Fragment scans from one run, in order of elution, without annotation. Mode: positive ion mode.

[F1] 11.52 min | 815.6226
- STRONG (20-100%): 197.9728	226.9525	229.9491	243.9388	300.9590	334.9952	372.9648	440.9600	456.8319	456.8957	498.9069	524.8429	546.4446	548.1484	589.9543	621.9459	623.4901	646.2206	651.4513	702.8532	748.5547	779.5295

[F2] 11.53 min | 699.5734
- STRONG (20-100%): 158.9661	226.9508	311.2897	362.9239	430.9135	498.8979	515.3669	566.8848	696.6531
- WEAK (0-20%): 127.1483	150.1279	165.0928	185.1276	270.9717	319.1518	447.8980	516.3666	563.3084	683.5015	696.3848	697.4031	697.4539

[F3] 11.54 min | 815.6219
- STRONG (20-100%): 135.0046	158.9634	193.9922	200.9548	228.9484	268.9643	270.9732	337.1364	350.0003	362.9281	396.9245	430.8979	480.8887	500.0482	522.6161	587.3087	602.8410	608.8750	746.9441	784.9221	793.9061	811.3871

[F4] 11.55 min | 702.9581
- STRONG (20-100%): 158.9637	226.9517	362.9215	430.9118	498.8959	566.8871	699.4791	700.4778
- WEAK (0-20%): 227.9558	269.8233	271.0780	293.9822	430.8360	431.9080	515.3724	535.1450	567.0360	629.4865	640.4476	699.9852	700.6920	701.3991

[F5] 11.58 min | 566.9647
- STRONG (20-100%): 158.9624	226.9519	294.9393	362.9253	430.9174
- WEAK (0-20%): 122.0941	129.9887	134.0883	171.0879	177.1079	184.8894	247.1472	290.1802	296.9921	327.2324	364.9359	397.2972	498.9408	523.5763	536.3424	565.2936	565.3672

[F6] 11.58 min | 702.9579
- STRONG (20-100%): 158.9640	226.9499	430.9142	498.8980
- WEAK (0-20%): 90.9756	227.9599	246.1160	270.3170	322.8558	362.9226	418.8766	427.3142	428.9485	431.9129	469.9243	515.3633	634.8811	655.4440	699.4004	699.4827	700.4953	701.3977

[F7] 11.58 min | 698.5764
- STRONG (20-100%): 158.9618	226.9517	430.9132	566.8918
- WEAK (0-20%): 80.0780	172.1384	189.0932	227.9619	289.9057	297.0949	362.9261	368.3983	368.9561	371.1609	456.8446	457.2700	481.0502	498.9019	510.7840	634.8862	641.5401	643.8252

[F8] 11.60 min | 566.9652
- STRONG (20-100%): 158.9635	226.9506	294.9394	362.9268	363.9199	430.9120	522.5532	564.6044
- WEAK (0-20%): 243.1313	284.3008	289.1810	419.1737	433.9347	464.5317	465.2997	498.9041	498.9627	504.4670	522.3019	525.4170	564.3002	565.3245

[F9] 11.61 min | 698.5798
- STRONG (20-100%): 158.9606	226.9509	430.9127	498.9008	566.8854	696.6448
- WEAK (0-20%): 127.0742	227.9618	231.1937	243.9449	287.0802	294.9429	311.2957	345.0074	362.9262	363.9318	446.3410	460.8167	631.8146	633.4011	678.4799	696.0063

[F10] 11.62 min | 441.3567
- STRONG (20-100%): 438.2365	438.5025	439.5037
- WEAK (0-20%): 120.8431	129.9890	132.9894	201.1070	257.9264	259.0813	261.1737	269.0822	271.8342	275.1149	304.9821	371.2227	406.2155	420.2508	438.2904	438.4571	438.7863	439.2416	439.3241

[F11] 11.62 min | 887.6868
- STRONG (20-100%): 158.9634	226.9508	228.0614	265.9644	362.9301	401.9517	430.9088	438.5071	441.2998	466.5376	471.9427	498.9088	515.2490	520.5764	566.8961	616.2333	827.5519	861.9449	885.5820
- WEAK (0-20%): 135.0071	333.1699	593.3140

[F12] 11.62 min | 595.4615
- STRONG (20-100%): 90.9871	171.0673	184.8932	226.9498	252.8715	294.9373	320.8751	340.3633	362.9258	441.3199	456.8463	482.5140	510.6724	525.2894	526.2879	526.8147	527.3446	547.2969	553.4518	557.9054	587.9221	592.6353

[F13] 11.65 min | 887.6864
- STRONG (20-100%): 158.9618	178.1212	226.9524	227.9503	243.9483	257.0612	312.9971	351.3498	362.9298	374.8932	430.9182	438.4988	454.4881	496.5446	515.2466	593.2852	594.2760	595.2837	669.3697	770.8470	828.5466	862.0213

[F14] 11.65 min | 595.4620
- STRONG (20-100%): 173.0798	217.1081	221.1404	226.9493	227.9624	245.0500	261.0999	265.1118	282.3188	303.1382	317.2499	320.2767	362.9231	430.9125	458.8413	458.9500	465.5284	513.2479	514.2627	525.2881	527.3014	593.3560

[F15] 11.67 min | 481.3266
- STRONG (20-100%): 132.0731	196.0376	243.9423	411.2359	411.7365	441.2939	442.3094
- WEAK (0-20%): 131.0415	215.9368	245.1153	256.2769	256.2992	265.1408	271.1228	283.3138	347.0809	357.1996	362.9349	398.8739	435.2174	443.3412	463.4553

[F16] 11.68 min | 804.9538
- STRONG (20-100%): 226.9512	362.9253	430.9124	634.8740
- WEAK (0-20%): 135.0094	200.9547	216.9204	265.9597	271.0750	373.9574	447.8945	498.9005	499.9021	566.8906	567.9184	595.8758	624.8238	635.8707	664.4774	673.8815	735.4573	763.3708

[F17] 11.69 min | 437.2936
- STRONG (20-100%): 172.1726	184.8933	186.2184	195.1249	223.1124	253.8900	265.1505	265.9612	291.1951	298.9745	299.1190	320.8636	357.7828	368.9529	371.1604	396.3069	399.2397	434.2815	434.3959	435.1759	435.2907	435.7282

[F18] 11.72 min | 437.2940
- STRONG (20-100%): 197.9701	213.1271	214.2528	242.2948	252.8734	279.1526	297.8948	320.8677	351.1629	367.0630	367.1965	371.1555	422.1617	434.2873

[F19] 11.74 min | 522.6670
- STRONG (20-100%): 134.0885	139.0740	181.1212	184.8902	240.2691	268.2994	270.3169	271.3176	274.9202	299.0466	312.3249	318.8679	320.8638	321.7525	340.3780	455.3163	456.9345	464.5284	520.4432	520.5779	520.8260	520.9305

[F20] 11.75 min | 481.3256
- STRONG (20-100%): 202.0845	209.0396	210.0419	226.9502	228.2748	253.2882	265.1310	275.1017	343.2400	359.1329	375.2398	377.3860	378.9841	392.8484	419.2438	429.1284	438.4632	441.2953	442.2865	478.4141	478.5055	478.7592

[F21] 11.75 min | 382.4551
- STRONG (20-100%): 130.1206	158.1482	158.9670	190.0853	215.0550	261.1062	271.1097	315.1975	315.2328	363.3217	380.3788

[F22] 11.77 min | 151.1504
- STRONG (20-100%): 134.0957	135.1040
- WEAK (0-20%): 55.9051	107.0806	117.0564	120.0801	121.0883	122.0927	132.0800	133.8306	136.1063	148.1073	149.0824

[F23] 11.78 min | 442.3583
- STRONG (20-100%): 126.0672	129.9823	195.1222	226.9614	227.1249	236.9081	262.1523	306.9018	315.1704	359.9164	365.8789	387.2018	395.1790	403.2455	404.3851	410.7077	432.4077	439.2319	439.5043	440.3175	440.5031	440.7644

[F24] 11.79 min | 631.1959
- STRONG (20-100%): 158.9644	226.9497	362.9229	430.9159
- WEAK (0-20%): 94.0628	136.1053	178.9774	224.0199	294.9367	336.9507	347.2961	361.9805	420.8876	428.2058	498.8953	566.8708	595.8469	613.3721	627.3776	628.4846	628.9186	629.5360

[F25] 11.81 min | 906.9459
- STRONG (20-100%): 226.9509	362.9287	430.9095	566.8901	702.8718	770.8416	903.5656
- WEAK (0-20%): 158.9652	177.0184	227.9522	233.0530	258.0963	265.9625	498.9045	575.2548	592.8208	605.8945	634.8727	635.8949	703.8932	771.8562	904.5733

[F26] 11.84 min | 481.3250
- STRONG (20-100%): 248.1248	441.2934	442.2909	478.2842	479.2431
- WEAK (0-20%): 158.9615	200.2025	212.0222	254.2775	255.2875	258.2751	273.2438	321.2462	331.1685	338.8859	367.9831	414.9693	415.1841	448.0803	478.3582	478.4379	479.2898

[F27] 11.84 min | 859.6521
- STRONG (20-100%): 158.9645	159.1146	226.9491	243.9428	244.1601	294.9348	333.9516	362.9295	388.8443	388.9346	389.2603	430.9102	438.4971	441.2899	503.2360	516.9559	566.8877	717.4954	719.8555	787.8982	799.8229	857.0166

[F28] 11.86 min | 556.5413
- STRONG (20-100%): 122.0947	146.0850	166.0942	265.9594	284.9070	293.1712	317.9342	339.1934	350.9359	352.8931	362.9199	418.9263	420.8891	427.1811	441.3995	467.1827	481.4701	536.5738	553.3005	553.3711	554.3641	554.9251

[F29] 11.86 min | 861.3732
- STRONG (20-100%): 430.9070	859.5361
- WEAK (0-20%): 158.9589	177.1161	226.9530	265.9622	273.1975	337.0237	362.9256	388.8477	400.9551	401.9439	444.9517	447.9746	457.3474	509.3915	511.9233	521.0760	529.7647	722.9041	821.2755	858.8576

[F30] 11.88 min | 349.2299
- STRONG (20-100%): 204.0242	204.1606	220.0795	314.7881	347.1257	347.1643	347.2181	347.3371

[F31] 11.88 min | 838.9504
- STRONG (20-100%): 226.9517	362.9211	430.9165	566.8904	702.8672
- WEAK (0-20%): 158.9632	159.9615	228.9553	265.9601	294.9367	300.9839	433.9236	462.9006	498.9066	499.8981	634.8828	636.8580	700.5867	703.8690	729.4891	770.8528	771.4752

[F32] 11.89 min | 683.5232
- STRONG (20-100%): 127.1060	129.9823	151.1278	158.9684	184.8871	189.0143	216.9176	226.9470	258.1088	265.9586	287.0473	301.0046	311.2972	413.2685	430.9087	512.2479	613.3340	641.4055	681.2940	681.3356	681.3894	681.4248

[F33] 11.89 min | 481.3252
- STRONG (20-100%): 216.2295	228.2810	242.9242	243.2841	243.9425	254.2870	256.2931	321.1392	326.1219	437.3291	438.4700	441.2961	442.2970	443.3066	457.2796	459.3072	477.4924	478.2300	478.4886	478.5365	479.2509	479.5076

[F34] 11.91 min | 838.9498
- STRONG (20-100%): 226.9511	362.9257	430.9124	498.9043	566.8895	634.8722	702.8622
- WEAK (0-20%): 158.9633	197.9809	227.9567	265.9641	294.9388	320.1235	363.9250	437.8699	566.7242	568.8958	665.3087	700.5863	770.8442	772.4979	836.7231

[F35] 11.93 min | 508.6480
- STRONG (20-100%): 129.9822	162.9397	171.0671	202.1384	217.0758	218.9296	236.2408	265.9632	304.9758	347.1255	370.9698	424.1678	433.1610	437.2332	441.2965	454.4922	492.4775	493.4765	500.2759	505.5132	506.5519	506.9719

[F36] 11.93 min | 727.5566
- STRONG (20-100%): 158.9641	178.1079	186.1174	218.9178	226.9512	243.1753	250.8810	320.8609	334.9083	344.1587	416.3928	430.9152	446.4093	446.8424	558.8553	581.3454	602.5001	623.3569	642.3125	685.4366	725.3964	725.4456

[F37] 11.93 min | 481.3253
- STRONG (20-100%): 441.2963	442.2987	479.2459
- WEAK (0-20%): 126.9601	127.1059	142.0583	149.0970	209.0339	227.0589	243.9451	256.2610	277.1683	279.0631	327.2006	355.1981	416.1939	437.2872	443.3078	463.2599	478.1532	478.5274	479.4071

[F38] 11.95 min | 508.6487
- STRONG (20-100%): 107.9656	174.9512	188.0988	256.2992	270.3166	275.1710	308.3499	373.2382	421.4345	437.2322	441.3013	442.2735	442.3028	444.3137	467.8020	469.4733	479.8253	492.4631	505.3444	505.4249	505.5204	506.5726

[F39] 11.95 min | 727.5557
- STRONG (20-100%): 107.9698	132.9894	164.1484	177.1054	193.1232	216.9233	219.9228	226.9471	252.9273	254.0710	270.9753	421.9126	422.8818	430.9067	526.8101	528.8901	589.8583	593.9005	685.4370	686.4360	694.4337	725.4670

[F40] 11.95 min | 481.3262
- STRONG (20-100%): 142.1294	158.9663	209.0400	217.1079	221.1550	226.9549	228.2320	229.2378	269.3172	280.2975	291.1642	394.2260	441.2987	442.2400	442.2965	478.1965	478.2332	478.3393	479.2518	479.2893	479.4984	479.5420

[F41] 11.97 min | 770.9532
- STRONG (20-100%): 158.9621	226.9512	362.9273	430.9115	498.8997	566.8878
- WEAK (0-20%): 122.0950	227.0013	394.2092	431.9146	469.9255	495.5680	499.9033	566.9364	567.8896	568.8787	634.8698	635.8628	640.4260	702.8558	768.6611	769.4412

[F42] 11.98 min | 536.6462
- STRONG (20-100%): 139.1135	158.9624	164.9162	199.0884	226.2494	226.9503	254.2776	265.9606	271.3220	284.2932	285.2953	336.9200	366.1404	401.9356	402.9286	437.1944	445.2778	451.1797	469.3384	471.7901	481.2683	534.3304

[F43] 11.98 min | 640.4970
- STRONG (20-100%): 108.0814	122.0972	129.9841	133.0923	158.9659	214.1184	215.0891	226.9494	283.2595	301.2245	321.8908	365.1359	426.0496	435.8723	472.9102	473.2781	487.3238	555.1860	569.3071	571.3053	595.3788	607.3874

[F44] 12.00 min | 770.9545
- STRONG (20-100%): 158.9638	226.9509	228.9571	362.9225	430.9105	498.9009	566.8848	634.8795
- WEAK (0-20%): 148.0851	252.8760	265.9622	294.9307	350.9236	431.9149	499.9053	502.9196	568.8893	600.8729	702.8568	767.5624	768.5953	769.4321

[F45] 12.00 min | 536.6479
- STRONG (20-100%): 113.0606	122.0972	135.1200	199.0491	222.8681	226.9480	256.2647	265.9619	282.2758	284.2930	298.9805	319.0909	365.1663	379.9405	448.0954	493.5478	495.2226	496.5474	520.5800	521.5696	533.5508	534.5877

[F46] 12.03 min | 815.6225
- STRONG (20-100%): 150.1232	158.9652	172.1100	209.0425	226.9537	295.9887	362.9239	372.9846	379.9204	381.1022	385.2464	396.4179	420.8834	456.8496	525.2859	542.9255	612.3079	652.9056	702.8619	730.4205	737.1887	745.9288

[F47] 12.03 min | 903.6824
- STRONG (20-100%): 158.9629	226.9507	362.9310	430.9142	520.2468	606.2777	634.8764	770.8493
- WEAK (0-20%): 227.9555	288.1303	294.9349	459.8983	460.2285	498.8984	519.2371	548.2983	635.8619	702.8557	759.9882	887.5621	901.5524	901.8105

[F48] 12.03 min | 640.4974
- STRONG (20-100%): 109.0850	122.0939	184.8979	195.1777	226.9533	283.2603	296.9789	298.9745	300.9664	311.2877	335.9682	362.9352	391.2018	405.8788	408.2796	525.3016	554.3083	569.3146	573.8471	576.3905	597.4768	638.1990

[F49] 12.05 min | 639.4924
- STRONG (20-100%): 155.0672	158.9642	183.1006	226.9513	255.2401	261.2193	262.7233	265.9649	269.9550	301.9965	352.9635	355.1275	429.2241	485.8031	540.4719	553.2914	569.3219	637.3432
- WEAK (0-20%): 184.0793	283.2662	467.3512	596.4163

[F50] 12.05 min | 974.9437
- STRONG (20-100%): 226.9514	362.9246	430.9124	702.8671	838.8314
- WEAK (0-20%): 158.9636	228.9506	315.1063	341.0398	401.9341	437.1798	441.2935	457.8334	462.8497	498.9023	499.8942	567.9433	673.8919	698.5155	770.8553	871.2720	910.6300

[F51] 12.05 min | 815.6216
- STRONG (20-100%): 70.0438	136.1171	150.1271	189.0829	226.9552	265.9635	268.9033	268.9620	285.9530	305.1688	379.9214	430.9188	485.3120	498.9018	515.9118	542.9425	576.1862	648.8102	651.8497	715.4507	770.8564	810.7610

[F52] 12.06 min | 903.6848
- STRONG (20-100%): 158.9636	226.9519	362.9242	430.9131	498.9019	566.8834	634.8750
- WEAK (0-20%): 159.9642	218.9212	227.9545	311.2926	363.9467	420.8760	460.2325	492.2538	520.2485	521.2383	549.3668	606.2776	635.3000	702.8599	770.8464

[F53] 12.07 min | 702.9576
- STRONG (20-100%): 158.9646	226.9518	362.9262	430.9165	701.4001
- WEAK (0-20%): 129.9837	158.9911	227.9552	294.9329	301.9243	345.1534	402.2403	431.9126	432.9203	498.9086	566.8885	566.9280	579.2573	591.4707	634.8661	663.4644	665.4288

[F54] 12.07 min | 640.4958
- STRONG (20-100%): 158.9605	167.0706	209.1064	231.1042	266.9722	348.1245	368.3542	391.1872	401.9291	404.9346	439.9180	446.8816	463.1671	506.9487	566.8823	569.3090	570.3144	571.3008	593.6068	594.5816	633.1791	638.6150

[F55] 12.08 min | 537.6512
- STRONG (20-100%): 226.9515	265.9662	284.2932	381.7990	492.5522	534.4866	534.5472	535.3285	535.4755
- WEAK (0-20%): 156.9836	157.0485	158.9543	165.1651	230.9258	267.9549	360.9033	362.9399	472.9068	472.9433	504.0319	507.3035	534.0065

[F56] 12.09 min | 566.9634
- STRONG (20-100%): 158.9630	226.9516	294.9380	362.9279	430.9135	498.9016
- WEAK (0-20%): 177.1208	184.8905	194.1901	227.9551	230.9320	282.3155	295.9462	480.2589	481.2624	522.5917	524.5222	529.3226	539.0400	549.4100	564.6107	565.3428

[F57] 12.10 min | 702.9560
- STRONG (20-100%): 158.9647	226.9520	362.9282	430.9151	498.9047	566.8868	701.3940
- WEAK (0-20%): 135.0770	186.0856	226.8770	227.9559	267.0960	270.9732	289.0992	294.8168	343.1457	345.1706	348.0766	401.9406	431.9175	699.3988	699.4857

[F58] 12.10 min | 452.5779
- STRONG (20-100%): 95.0830	141.1260	184.8878	226.2600	228.2667	242.2871	296.0446	305.1660	315.1706	336.9228	352.1492	355.1845	373.0092	383.2353	385.1916	406.2453	410.9028	411.1207	411.2578	449.1961	450.2155	450.2957

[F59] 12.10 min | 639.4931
- STRONG (20-100%): 158.9642	171.0655	226.9525	231.1075	243.9456	265.9581	283.2758	298.9688	300.9710	362.9296	364.9278	375.2157	375.9587	391.1995	430.9143	443.0918	469.9200	476.9332	569.3146	570.3101	593.1226	639.4905

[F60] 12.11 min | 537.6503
- STRONG (20-100%): 122.0977	129.9865	181.1273	197.9767	226.9502	256.2672	265.9602	266.9666	283.2882	284.2943	296.3597	362.9269	366.4056	401.9400	458.9411	469.9276	471.2576	507.3032	534.3632	535.1572	535.3282	535.4730

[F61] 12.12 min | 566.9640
- STRONG (20-100%): 158.9646	226.9512	294.9399	362.9274	430.9120
- WEAK (0-20%): 148.1198	185.1230	228.9493	254.2821	276.1530	282.3174	284.2917	292.9753	342.3679	363.9319	411.1523	464.5340	492.5486	498.9037	534.3052	564.4589	565.3348

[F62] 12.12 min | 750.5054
- STRONG (20-100%): 709.3812	710.3823	711.3820	712.3808
- WEAK (0-20%): 216.9298	226.9517	322.8858	362.9279	430.9107	442.3250	447.9069	463.2354	683.4302	693.3490	694.3450	696.2302	709.5363	713.3904	714.4046	746.8434	747.8442	748.5465

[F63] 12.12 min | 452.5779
- STRONG (20-100%): 148.9394	201.0342	228.2664	256.2617	257.3011	267.1411	289.0910	317.8995	318.9683	319.9072	339.1832	373.2661	393.2203	394.2113	396.4506	413.2605	419.7545	422.2408	449.3286	449.4552	450.2739

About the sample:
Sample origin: Cyanobacteria
Instrument: maXis
Preparation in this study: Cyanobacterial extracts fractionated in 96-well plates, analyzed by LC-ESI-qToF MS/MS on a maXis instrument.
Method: LC-ESI-qToF MS/MS, maXis
Data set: Cyanobacteria
